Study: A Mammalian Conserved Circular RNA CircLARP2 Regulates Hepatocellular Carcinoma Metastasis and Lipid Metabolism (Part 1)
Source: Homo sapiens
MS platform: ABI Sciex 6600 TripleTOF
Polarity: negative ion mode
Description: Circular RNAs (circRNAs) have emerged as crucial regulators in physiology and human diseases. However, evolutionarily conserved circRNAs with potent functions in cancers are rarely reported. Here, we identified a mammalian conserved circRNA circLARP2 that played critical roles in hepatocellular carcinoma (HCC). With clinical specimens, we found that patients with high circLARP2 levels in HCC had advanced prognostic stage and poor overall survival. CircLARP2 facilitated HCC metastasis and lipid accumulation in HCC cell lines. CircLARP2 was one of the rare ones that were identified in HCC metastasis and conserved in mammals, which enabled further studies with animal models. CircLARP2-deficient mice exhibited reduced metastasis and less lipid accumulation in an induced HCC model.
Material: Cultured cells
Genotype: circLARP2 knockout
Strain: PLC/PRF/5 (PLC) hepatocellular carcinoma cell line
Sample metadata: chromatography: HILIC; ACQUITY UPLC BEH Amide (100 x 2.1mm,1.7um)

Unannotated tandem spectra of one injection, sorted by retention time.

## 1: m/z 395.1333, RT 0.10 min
59.014 (1000),
61.988 (231),
92.923 (90),
116.929 (90),
119.947 (231),
146.967 (179),
157.124 (90),
276.886 (90),
310.159 (90),
310.172 (90)

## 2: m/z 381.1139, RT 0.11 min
59.012 (40),
61.989 (69),
119.950 (27),
146.964 (46),
196.049 (27),
211.038 (27),
212.049 (73),
280.908 (27),
353.116 (27),
381.110 (1000)

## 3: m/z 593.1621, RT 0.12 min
119.949 (262),
146.967 (1000),
146.981 (262),
231.933 (262),
237.855 (262),
289.898 (500),
322.830 (262),
374.871 (262),
409.083 (262),
499.119 (262)

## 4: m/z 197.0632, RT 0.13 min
59.014 (1000),
71.052 (750),
79.959 (500),
92.027 (500),
101.059 (500),
109.029 (500),
119.018 (750),
136.933 (500),
178.984 (1000),
180.018 (500)

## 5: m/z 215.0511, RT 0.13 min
59.010 (140),
61.990 (140),
96.959 (420),
116.922 (140),
136.936 (140),
157.126 (280),
215.049 (1000)

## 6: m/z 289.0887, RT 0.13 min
59.017 (118),
61.988 (1000),
76.966 (118),
93.028 (118),
94.979 (118),
118.927 (118),
119.941 (118),
121.033 (118),
212.047 (353),
261.097 (235)

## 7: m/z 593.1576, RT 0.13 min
61.989 (29),
119.947 (29),
146.962 (57),
146.972 (115),
204.922 (29),
231.946 (29),
288.896 (29),
289.080 (29),
289.902 (29),
593.153 (1000)

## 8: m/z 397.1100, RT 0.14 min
59.012 (48),
108.023 (48),
119.952 (48),
146.967 (48),
254.906 (68),
313.126 (65),
341.121 (151),
342.090 (48),
369.109 (452),
397.105 (1000)

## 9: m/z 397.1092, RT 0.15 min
59.014 (148),
61.989 (118),
96.959 (89),
108.020 (118),
119.946 (59),
146.966 (59),
176.926 (59),
341.118 (148),
369.106 (975),
397.105 (1000)

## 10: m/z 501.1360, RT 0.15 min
59.014 (13),
61.990 (13),
119.947 (26),
146.969 (40),
276.942 (26),
358.893 (40),
397.097 (26),
397.217 (26),
499.555 (26),
501.130 (1000)

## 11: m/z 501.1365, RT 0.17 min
61.988 (611),
119.950 (611),
141.012 (389),
146.969 (1000),
276.931 (389),
337.234 (389),
358.895 (389),
379.089 (389),
473.131 (389),
499.546 (389)

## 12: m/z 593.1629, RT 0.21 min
61.988 (130),
146.966 (1000),
204.918 (204),
206.914 (74),
220.943 (74),
231.924 (74),
231.939 (130),
262.876 (130),
322.828 (130),
322.845 (130)

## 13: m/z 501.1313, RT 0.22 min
61.986 (19),
119.941 (19),
146.966 (19),
239.129 (29),
243.907 (19),
244.214 (19),
258.933 (19),
276.940 (29),
337.231 (19),
501.133 (1000)

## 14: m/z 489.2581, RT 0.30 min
59.017 (52),
146.964 (52),
283.105 (1000),
489.261 (612)

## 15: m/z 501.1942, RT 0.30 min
61.988 (200),
141.016 (200),
146.964 (200),
283.115 (800),
284.104 (200),
358.890 (200),
439.118 (200),
471.153 (200),
489.245 (1000),
489.310 (200)

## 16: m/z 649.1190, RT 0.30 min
146.961 (27),
191.968 (27),
354.025 (135),
380.033 (54),
501.133 (54),
501.174 (108),
501.193 (158),
502.194 (54),
530.079 (54),
649.111 (1000)

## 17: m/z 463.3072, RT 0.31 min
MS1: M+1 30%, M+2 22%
179.041 (500),
207.070 (500),
225.077 (500),
235.100 (1000)

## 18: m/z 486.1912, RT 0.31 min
61.987 (400),
146.964 (1000),
221.083 (600),
221.093 (200),
235.098 (800),
406.235 (1000)

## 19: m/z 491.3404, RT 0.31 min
146.969 (40),
235.104 (148),
283.107 (1000),
284.120 (69),
285.118 (102),
489.257 (159)

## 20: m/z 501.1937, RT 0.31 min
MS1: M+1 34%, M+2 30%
146.967 (34),
207.068 (67),
235.098 (67),
283.107 (134),
284.108 (101),
285.109 (67),
489.242 (67),
489.261 (67),
491.239 (67),
501.193 (1000)

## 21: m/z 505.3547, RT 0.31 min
59.014 (200),
79.955 (200),
146.969 (200),
221.087 (1000),
235.092 (400),
249.107 (400),
501.136 (400),
501.152 (400),
501.164 (400),
501.190 (995)

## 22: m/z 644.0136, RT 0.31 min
221.087 (402),
235.094 (201),
235.109 (402),
299.099 (201),
501.183 (603),
644.005 (1000)

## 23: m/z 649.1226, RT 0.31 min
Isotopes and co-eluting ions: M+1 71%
146.962 (94),
257.010 (94),
354.030 (281),
354.040 (94),
380.022 (94),
643.959 (94),
644.005 (188),
649.122 (1000)

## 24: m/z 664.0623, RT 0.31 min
119.942 (30),
146.961 (30),
354.043 (30),
393.836 (30),
649.107 (59),
664.064 (1000)

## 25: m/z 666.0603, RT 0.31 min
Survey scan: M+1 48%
663.951 (6),
664.042 (5),
664.082 (7),
666.057 (1000)

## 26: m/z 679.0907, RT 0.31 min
663.973 (42),
664.042 (42),
666.042 (1000),
667.062 (92),
679.084 (190)

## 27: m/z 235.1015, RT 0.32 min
79.959 (1000),
123.048 (800),
164.043 (400),
198.898 (400),
216.858 (200),
216.910 (400)

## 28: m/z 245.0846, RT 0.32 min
59.010 (135),
79.958 (135),
100.943 (135),
115.020 (1000),
115.038 (271),
155.140 (135),
164.955 (135),
165.062 (271),
165.089 (135),
181.938 (135)

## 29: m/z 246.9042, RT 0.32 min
115.023 (1000),
161.934 (500),
209.947 (500),
245.082 (500)

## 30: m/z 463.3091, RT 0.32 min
146.961 (56),
146.971 (113),
179.001 (56),
207.066 (113),
221.089 (292),
235.092 (113),
255.229 (56),
267.077 (113),
268.084 (56),
283.107 (1000)
